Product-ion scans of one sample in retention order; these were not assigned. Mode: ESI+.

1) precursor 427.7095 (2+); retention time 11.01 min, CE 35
peak_mz	Abund [%]
67.8259	7
70.0658	100
84.0814	29
86.0606	9
115.0868	8
116.0709	8
127.0867	18
129.1023	44
136.0617	17
147.1124	9
155.0815	14
197.0923	8
225.0868	16
230.1022	11
244.1656	12
248.1132	43
329.1923	21
372.2246	11
410.1643	15
427.7097	64
483.1935	27
611.2518	19

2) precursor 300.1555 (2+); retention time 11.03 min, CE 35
peak_mz	Abund [%]
70.0658	100
71.0692	5
73.5994	4
84.0450	8
84.0814	23
89.0602	5
102.0555	8
110.0717	6
112.0874	4
114.1029	5
127.0870	5
129.1024	40
175.1193	6
180.1018	11
204.9089	8
226.1549	16
259.0927	6
300.1561	11
304.8701	9
329.1928	8
502.2502	10
503.2540	4

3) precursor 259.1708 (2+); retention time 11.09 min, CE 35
peak_mz	Abund [%]
69.0343	7
70.0658	17
84.0451	8
84.0814	100
85.0848	5
86.0971	9
105.0702	5
121.0651	9
129.0184	8
129.1024	32
130.0866	15
147.1127	12
195.1131	6
197.1647	6
204.6156	6
213.1243	5
215.1389	6
241.1183	11
242.1223	5
250.6576	6
276.1560	7
389.2398	8

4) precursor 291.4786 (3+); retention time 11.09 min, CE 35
peak_mz	Abund [%]
70.0295	16
70.0658	87
70.5638	18
84.0449	17
84.0814	57
116.0708	18
127.0867	21
129.1024	100
130.0497	16
130.0864	31
147.1128	42
175.1192	26
203.2151	53
216.1344	15
244.1651	22
301.1872	41
304.8622	19
304.8830	30
350.6894	18
372.2243	15
408.2031	28
444.1831	16

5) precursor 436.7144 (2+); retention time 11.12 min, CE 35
peak_mz	Abund [%]
70.0658	100
84.0814	37
115.0869	8
127.0868	10
129.1024	26
130.0867	8
147.1129	14
226.1552	10
244.1657	23
301.1871	9
304.8689	9
312.1303	8
329.1567	21
350.6906	22
351.1927	11
372.2240	28
429.2214	11
436.7148	76
457.2158	8
501.2052	32
502.2089	10
629.2646	18

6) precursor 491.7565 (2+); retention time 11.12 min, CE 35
peak_mz	Abund [%]
70.0659	24
84.0814	100
101.1077	6
115.0870	8
127.0867	5
129.1025	35
169.0974	6
175.1192	6
186.1237	5
187.0715	5
226.1188	6
255.1448	7
312.1668	5
329.1938	7
483.2461	9
483.7449	7
491.7572	48
668.3477	12
669.3494	4
797.3898	5
854.4107	15
855.4131	6

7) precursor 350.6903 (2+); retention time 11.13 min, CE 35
peak_mz	Abund [%]
70.0659	100
84.0813	43
86.0605	20
86.0970	19
110.0717	14
129.1023	35
130.5492	9
147.1128	19
158.0921	9
175.1193	9
202.4343	16
202.4454	32
244.1656	15
248.3292	9
280.0016	9
304.8719	40
329.1567	41
350.6899	48
400.1932	12
429.2203	10
457.2147	25
545.7181	10

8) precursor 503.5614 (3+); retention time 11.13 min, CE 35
peak_mz	Abund [%]
110.0716	100
129.0659	46
129.1024	95
141.0657	24
143.0818	24
145.0496	58
149.0451	23
156.0771	25
167.0925	25
171.0762	41
175.1193	27
186.1234	30
187.0717	39
195.0876	31
299.0611	26
626.2857	30
626.7908	29
644.2994	69
719.3175	48
719.8205	39
942.4666	91
943.4648	34

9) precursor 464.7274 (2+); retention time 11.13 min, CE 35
peak_mz	Abund [%]
70.0658	12
86.0606	56
102.0553	13
124.0395	10
129.1024	20
141.0659	36
143.0816	19
159.0764	39
171.0764	16
175.1190	12
187.0714	23
286.1033	12
286.6613	7
312.1667	8
329.1932	27
371.6956	100
372.1970	42
457.2879	42
458.2903	11
572.3152	16
629.3353	13
742.3842	16

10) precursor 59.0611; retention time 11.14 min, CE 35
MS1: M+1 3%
peak_mz	Abund [%]
58.0660	1
59.0611	100

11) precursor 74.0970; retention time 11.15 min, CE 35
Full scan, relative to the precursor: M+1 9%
peak_mz	Abund [%]
56.0503	9
56.0548	2
57.3757	2
57.9424	2
60.7403	2
62.6514	2
62.6650	2
63.9303	3
64.9922	2
65.0988	3
65.1227	3
65.1332	3
67.6364	3
69.9904	2
70.5224	3
70.5552	2
74.0971	100

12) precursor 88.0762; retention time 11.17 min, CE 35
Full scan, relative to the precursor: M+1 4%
peak_mz	Abund [%]
70.0658	3
72.0451	2
85.0115	1
88.0762	100

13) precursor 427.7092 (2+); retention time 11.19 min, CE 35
peak_mz	Abund [%]
70.0658	100
84.0814	34
86.0606	18
127.0869	9
129.1024	35
136.0618	11
147.1130	9
155.0454	15
175.1193	11
225.0871	23
244.1655	28
248.1125	13
294.1202	9
311.1466	13
329.1933	15
372.2233	18
411.2103	11
427.7093	81
483.1942	46
554.2310	9
611.2536	27
612.2555	12

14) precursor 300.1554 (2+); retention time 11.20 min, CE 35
peak_mz	Abund [%]
70.0658	100
70.7356	4
84.0450	8
84.0814	22
102.0554	7
112.0873	6
129.1024	36
226.1552	16
259.0922	4
300.1566	6
304.8757	6
329.1923	7
355.1960	5
405.1984	5
502.2482	8

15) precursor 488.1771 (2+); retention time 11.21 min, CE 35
peak_mz	Abund [%]
70.0658	70
84.0450	100
84.0814	24
85.0290	71
86.0607	28
86.0971	21
101.0714	19
102.0555	27
110.0717	18
120.0810	41
127.0391	44
129.0662	19
129.1023	49
130.0500	73
145.0496	59
147.0765	54
202.2276	33
202.2395	24
241.0819	31
258.1087	20
276.1345	25
304.8694	57

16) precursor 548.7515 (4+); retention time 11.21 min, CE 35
peak_mz	Abund [%]
155.0819	44
171.0764	33
186.1236	25
204.3047	17
268.1289	10
299.1715	10
304.8658	22
304.8851	12
311.1816	11
318.1300	15
396.2227	14
593.2808	14
623.2828	12
623.6176	18
628.3044	100
629.3063	30
679.9751	43
680.3072	37
680.6431	20
680.9784	17
813.4186	13
2152.9761	11

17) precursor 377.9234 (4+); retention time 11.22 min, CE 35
peak_mz	Abund [%]
110.0716	73
129.0187	37
129.1023	100
141.0664	39
146.0273	27
159.0765	25
171.0763	24
175.1191	17
185.0558	19
185.0815	37
186.1242	18
197.0918	18
206.5686	19
275.0699	18
304.8679	25
322.6546	18
471.7346	19
517.3602	17
626.2909	32
626.7902	23
644.3002	70
942.4615	41

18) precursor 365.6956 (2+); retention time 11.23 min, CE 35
peak_mz	Abund [%]
60.0452	8
69.0706	7
70.0659	29
83.0861	7
84.0449	17
84.0814	51
86.0607	6
97.1017	10
127.0869	7
129.1025	100
175.1190	34
193.1336	7
216.1347	7
220.6348	9
255.1456	7
272.1718	11
282.1449	14
329.1934	57
330.1964	9
349.3470	6
356.6902	25
357.1923	9

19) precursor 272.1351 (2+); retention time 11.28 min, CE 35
peak_mz	Abund [%]
53.9980	3
70.0658	13
70.6372	4
84.0449	5
84.0814	11
115.0868	4
123.5854	3
125.0711	8
129.1025	6
141.1021	4
153.0658	10
175.1190	11
195.0764	39
196.0790	3
207.3420	3
207.3518	4
212.1033	5
213.0870	65
237.0982	4
255.1093	13
272.1353	100
304.8774	4

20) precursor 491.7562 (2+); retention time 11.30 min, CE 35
peak_mz	Abund [%]
70.0658	25
84.0813	100
115.0870	11
129.1023	37
155.0817	5
169.0970	5
175.1191	5
187.0711	6
203.1877	7
217.0820	6
226.1181	8
255.1449	6
304.8730	8
312.1670	6
329.1935	5
483.2453	9
483.7462	8
491.7567	58
668.3459	14
797.3907	6
854.4101	15
855.4114	8

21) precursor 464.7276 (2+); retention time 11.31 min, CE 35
peak_mz	Abund [%]
68.0502	8
70.0658	19
84.0450	8
84.0813	8
86.0606	57
102.0554	18
129.1025	25
141.0659	40
143.0815	20
159.0765	41
171.0764	18
175.1189	14
187.0714	17
286.1034	13
329.1930	23
371.6956	100
372.1975	34
457.2880	44
458.2931	10
572.3146	15
629.3361	11
742.3843	14

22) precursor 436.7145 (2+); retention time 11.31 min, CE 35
peak_mz	Abund [%]
70.0658	100
84.0450	12
84.0813	52
86.0607	10
112.0871	11
127.0866	16
129.1024	39
147.1129	15
149.0235	21
155.0817	12
226.1547	10
244.1656	19
256.1293	12
301.1864	15
329.1573	17
350.6904	20
351.1918	14
353.1823	13
372.2247	27
436.7146	70
501.2040	26
629.2643	15

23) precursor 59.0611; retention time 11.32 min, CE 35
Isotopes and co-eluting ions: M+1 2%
peak_mz	Abund [%]
58.0660	1
59.0351	1
59.0612	100

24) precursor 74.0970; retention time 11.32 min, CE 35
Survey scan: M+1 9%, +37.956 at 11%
peak_mz	Abund [%]
53.7027	2
56.0503	6
57.0343	3
63.0353	3
64.3074	2
65.4733	2
70.9913	3
70.9934	2
74.0971	100

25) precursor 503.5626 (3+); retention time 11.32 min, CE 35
peak_mz	Abund [%]
110.0716	100
122.0714	22
127.0868	22
129.0658	22
129.1023	96
143.0813	33
145.0494	34
156.0770	33
171.0762	38
187.0713	23
195.0872	22
203.9415	24
285.1562	27
299.0610	33
304.8820	26
318.1294	25
626.2881	42
644.3002	60
645.3064	27
719.3170	29
942.4618	76
943.4636	47

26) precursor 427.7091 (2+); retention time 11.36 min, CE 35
peak_mz	Abund [%]
70.0658	100
84.0814	36
86.0607	11
115.0869	10
127.0866	15
129.1024	31
147.1128	15
155.0451	16
225.0870	13
226.1551	9
244.1655	27
294.1202	8
301.1873	10
311.1461	12
329.1928	14
372.2236	24
411.2095	14
427.7094	84
483.1945	57
484.1966	15
554.2314	11
611.2532	26

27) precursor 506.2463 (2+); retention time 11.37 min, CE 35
peak_mz	Abund [%]
70.0659	21
84.0451	7
84.0813	28
86.0606	12
112.0873	6
129.1024	100
130.1058	6
141.1022	5
143.0815	5
147.0766	5
155.0817	7
171.0765	15
186.1238	37
203.1024	6
241.0817	5
285.1557	5
310.1508	6
318.1300	12
327.1774	6
506.2477	28
644.2996	54
645.3027	19

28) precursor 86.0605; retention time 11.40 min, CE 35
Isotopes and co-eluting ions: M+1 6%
peak_mz	Abund [%]
58.9870	7
60.0207	8
68.0502	16
69.0341	46
86.0606	100

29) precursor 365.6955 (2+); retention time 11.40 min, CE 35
peak_mz	Abund [%]
60.0451	11
70.0658	29
84.0450	23
84.0813	50
102.0554	14
127.0865	9
129.1024	100
155.0810	8
158.0924	7
169.0607	9
175.1190	36
216.1344	14
255.1450	14
272.1715	16
301.1743	10
312.1674	11
329.1930	92
330.1967	16
356.6902	63
357.1920	25
365.6981	10
457.2878	10

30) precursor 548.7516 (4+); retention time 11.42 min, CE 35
peak_mz	Abund [%]
155.0814	30
171.0766	35
173.0552	10
186.1237	36
203.8170	26
217.0815	10
304.8680	28
396.2230	11
476.2212	10
623.2828	19
623.6199	16
628.3049	100
629.3066	23
679.9742	27
680.3098	21
680.6439	15
680.9742	13
726.3614	10
736.8157	12
813.4236	12
1238.1193	10
1889.7046	11

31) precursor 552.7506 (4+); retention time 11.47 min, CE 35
peak_mz	Abund [%]
155.0816	47
171.0763	57
186.1238	39
187.0715	12
203.2657	15
203.2767	21
211.1076	12
268.1285	13
304.8741	31
381.1757	11
514.2316	12
628.6158	27
628.9504	21
644.2999	100
645.3027	26
647.9563	16
685.3059	45
685.6407	60
685.9764	38
686.3096	26
829.4162	18
830.4128	12

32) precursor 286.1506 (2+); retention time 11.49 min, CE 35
peak_mz	Abund [%]
70.0658	7
84.0813	5
89.0424	2
115.0868	2
127.0868	3
129.1022	4
175.1191	2
181.0971	25
195.1491	3
199.1078	3
208.1078	7
209.0921	21
226.1185	8
227.1025	51
251.1139	3
268.1404	2
269.1245	14
286.1508	100

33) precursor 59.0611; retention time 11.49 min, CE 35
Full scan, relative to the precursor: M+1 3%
peak_mz	Abund [%]
59.0356	1
59.0611	100

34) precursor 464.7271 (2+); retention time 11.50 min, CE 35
peak_mz	Abund [%]
70.0658	41
84.0450	22
86.0606	48
102.0552	13
110.0717	37
129.1025	30
141.0658	32
159.0764	43
171.0762	27
175.1195	14
187.0713	13
203.9375	13
286.1028	13
304.8729	21
329.1929	23
331.0527	13
359.0276	14
371.6956	100
372.1969	24
457.2877	45
572.3167	13
629.3359	15

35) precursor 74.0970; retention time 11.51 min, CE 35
peak_mz	Abund [%]
53.5093	2
54.1271	2
54.2573	2
56.0503	6
56.0539	2
56.1202	2
58.2774	2
58.5451	2
63.1258	2
64.7666	2
65.1634	2
67.9048	2
74.0971	100

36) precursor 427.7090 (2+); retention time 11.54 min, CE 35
peak_mz	Abund [%]
70.0658	100
84.0813	31
127.0867	10
129.1024	27
147.1128	15
155.0451	16
155.0815	9
226.1551	11
244.1654	26
294.1198	8
301.1866	13
311.1460	15
329.1931	10
372.2241	22
386.1764	11
411.2100	18
427.7092	100
483.1946	64
484.1980	11
554.2327	13
583.2571	11
611.2532	29

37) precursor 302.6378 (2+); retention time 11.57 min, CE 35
peak_mz	Abund [%]
62.6828	13
70.0658	43
84.0450	100
84.0812	48
95.0861	12
102.0555	22
105.0703	33
115.0870	18
128.0709	13
129.0659	38
129.1023	39
135.1169	17
149.1325	14
151.0393	13
158.0921	24
175.1188	65
203.9774	25
203.9875	13
225.0873	13
304.8649	26
347.1681	47
458.1997	19

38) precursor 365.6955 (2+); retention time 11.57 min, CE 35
peak_mz	Abund [%]
60.0452	12
70.0658	19
84.0450	25
84.0814	35
102.0554	19
127.0867	10
129.1024	100
141.0658	10
169.0607	8
175.1191	33
216.1341	11
220.6342	10
255.1453	13
272.1717	15
301.1747	14
329.1931	91
330.1966	12
347.6852	11
356.6904	69
357.1919	25
365.6964	11
457.2883	12

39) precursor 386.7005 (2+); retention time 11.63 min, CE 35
peak_mz	Abund [%]
70.0658	97
84.0449	34
84.0813	60
102.0553	31
110.0715	32
115.0871	60
129.1024	100
155.0452	69
155.0814	34
156.0770	28
172.0720	31
175.1190	51
183.0764	34
195.0768	28
215.1137	44
272.1714	29
327.1297	42
329.1564	45
329.1932	87
369.1518	41
377.6959	46
378.1971	29

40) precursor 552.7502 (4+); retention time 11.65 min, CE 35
peak_mz	Abund [%]
155.0816	35
171.0764	30
186.1237	36
203.5860	26
299.1705	16
304.8678	27
310.1516	12
318.1303	14
322.6532	13
396.2239	18
543.7624	15
628.6188	14
628.9510	40
629.2836	16
644.3006	100
645.3013	20
685.3096	43
685.6380	34
829.4149	13
893.8929	12
900.4507	13
1086.5125	13

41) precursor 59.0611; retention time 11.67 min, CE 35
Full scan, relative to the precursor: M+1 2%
peak_mz	Abund [%]
59.0611	100

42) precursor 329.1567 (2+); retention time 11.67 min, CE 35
peak_mz	Abund [%]
70.0658	20
84.0450	8
84.0814	12
112.0872	7
116.0709	10
127.0867	10
129.0184	17
129.1025	15
139.0025	7
153.0659	32
155.0814	7
157.0135	8
175.1190	40
194.0927	7
195.0765	47
195.0866	8
215.1140	7
269.1244	8
270.1085	38
312.1303	14
312.1667	8
329.1570	100

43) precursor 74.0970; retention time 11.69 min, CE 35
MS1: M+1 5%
peak_mz	Abund [%]
51.6836	2
54.2994	2
55.9502	2
56.0503	8
57.9978	2
60.4938	2
62.8220	2
62.8523	2
64.2427	2
65.1806	2
65.2651	2
66.9122	2
67.8938	2
67.9766	3
67.9856	2
70.8026	2
71.9410	3
74.0971	100

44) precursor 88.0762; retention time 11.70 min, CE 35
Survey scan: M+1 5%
peak_mz	Abund [%]
56.0745	1
70.0658	5
72.0450	2
78.1123	1
88.0762	100

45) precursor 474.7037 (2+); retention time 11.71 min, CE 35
peak_mz	Abund [%]
70.0658	98
74.0608	26
84.0450	47
84.0814	30
86.0606	24
102.0554	67
110.0717	49
115.0870	21
116.0708	18
127.0870	57
129.1023	60
130.0500	23
141.0661	65
159.0765	98
175.1189	100
187.0715	50
204.2404	25
212.0951	20
290.1452	24
304.8700	36
347.1677	34
661.2895	33

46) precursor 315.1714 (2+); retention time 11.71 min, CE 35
peak_mz	Abund [%]
70.0294	12
70.0658	42
84.0451	13
84.0814	84
115.0870	13
129.1024	100
130.0866	15
175.1188	36
182.0423	24
191.0923	12
212.0949	56
220.6341	19
223.0635	15
225.0428	22
225.1597	42
229.1472	18
245.1128	18
272.1718	17
286.6615	11
297.1783	12
304.8695	19
329.1931	87

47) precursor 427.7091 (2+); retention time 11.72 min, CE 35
peak_mz	Abund [%]
70.0658	100
84.0813	32
115.0869	7
127.0867	14
129.1023	32
147.1127	14
155.0453	14
226.1546	9
244.1656	24
294.1196	8
301.1872	13
311.1457	12
372.2242	24
386.1783	9
411.2096	15
427.7093	82
483.1944	55
484.1963	12
554.2336	10
583.2581	9
611.2534	22
612.2570	7

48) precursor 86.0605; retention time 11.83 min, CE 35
peak_mz	Abund [%]
53.9114	12
68.0250	19
69.0342	44
86.0606	100

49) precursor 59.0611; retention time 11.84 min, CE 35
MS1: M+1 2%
peak_mz	Abund [%]
59.0611	100
59.0869	1

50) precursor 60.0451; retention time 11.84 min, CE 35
peak_mz	Abund [%]
59.0611	100
60.0451	9
60.0564	6
60.0582	1
60.0645	3
60.0815	2

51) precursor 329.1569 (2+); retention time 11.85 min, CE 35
peak_mz	Abund [%]
70.0658	25
84.0450	7
84.0813	22
115.0867	6
116.0707	7
125.0711	8
127.0869	8
129.0184	26
129.1025	13
139.0027	6
153.0659	27
157.0133	13
175.1190	33
185.0811	7
195.0766	48
215.1142	6
269.1249	5
270.1081	38
304.1609	6
312.1307	18
312.1650	8
329.1565	100

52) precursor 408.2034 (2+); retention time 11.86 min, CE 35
peak_mz	Abund [%]
60.1126	12
62.6291	10
65.0453	11
67.3166	11
70.0658	100
84.0813	37
115.0869	17
127.0871	11
129.1024	67
148.0603	11
155.0815	10
171.0767	13
175.1190	16
244.1658	13
350.6894	13
351.1937	12
372.2236	16
408.2047	35
444.1835	19
515.9053	10
572.2427	10
577.7414	12

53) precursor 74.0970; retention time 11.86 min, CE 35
peak_mz	Abund [%]
52.8129	2
56.0503	6
57.0342	2
62.7809	3
65.0184	2
67.6764	3
70.5918	2
74.0971	100

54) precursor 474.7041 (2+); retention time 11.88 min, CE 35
peak_mz	Abund [%]
70.0658	98
74.0606	17
84.0448	52
84.0813	31
86.0606	29
102.0554	56
110.0716	16
112.0873	22
124.0395	18
127.0867	45
129.1024	44
130.0498	19
141.0657	67
155.0817	21
158.0925	18
159.0765	100
175.1189	95
187.0713	84
270.1090	17
290.1457	20
347.1671	53
661.2887	32

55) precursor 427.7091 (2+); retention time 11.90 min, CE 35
peak_mz	Abund [%]
70.0658	100
72.0814	16
84.0813	47
110.0719	16
129.1024	56
136.0622	30
147.1130	17
155.0451	21
175.1190	15
204.2222	20
226.1554	18
244.1651	19
301.1882	20
304.8638	21
304.8821	19
311.1470	19
329.1920	15
372.2239	20
411.2103	23
427.7094	84
483.1939	65
611.2547	28

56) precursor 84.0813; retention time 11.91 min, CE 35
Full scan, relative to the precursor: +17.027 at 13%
peak_mz	Abund [%]
50.9588	2
54.0019	3
55.0550	3
56.0502	14
84.0814	100

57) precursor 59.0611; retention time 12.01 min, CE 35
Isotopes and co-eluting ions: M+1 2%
peak_mz	Abund [%]
59.0612	100

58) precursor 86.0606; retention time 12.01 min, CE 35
peak_mz	Abund [%]
57.0342	14
69.0343	42
86.0606	100

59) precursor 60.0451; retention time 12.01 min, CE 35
peak_mz	Abund [%]
59.0352	1
59.0611	100
60.0452	11
60.0564	5
60.0582	1
60.0645	4
60.0815	1

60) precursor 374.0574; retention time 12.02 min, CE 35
peak_mz	Abund [%]
528.6653	40
531.2520	40
880.2117	41
947.9844	44
1241.7075	44
1644.2269	42
2361.8208	100

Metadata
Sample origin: Bacteroides thetaiotaomicron
Acquired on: Thermo Q-Exactive HF
Sample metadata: method: HILIC-HRMS; material: microbial cells; treatment: 13C-labelled inulin tracer; time: 24 h; strain: ATCC 29148; sample source: Bacteroides thetaiotaomicron cells
Dataset: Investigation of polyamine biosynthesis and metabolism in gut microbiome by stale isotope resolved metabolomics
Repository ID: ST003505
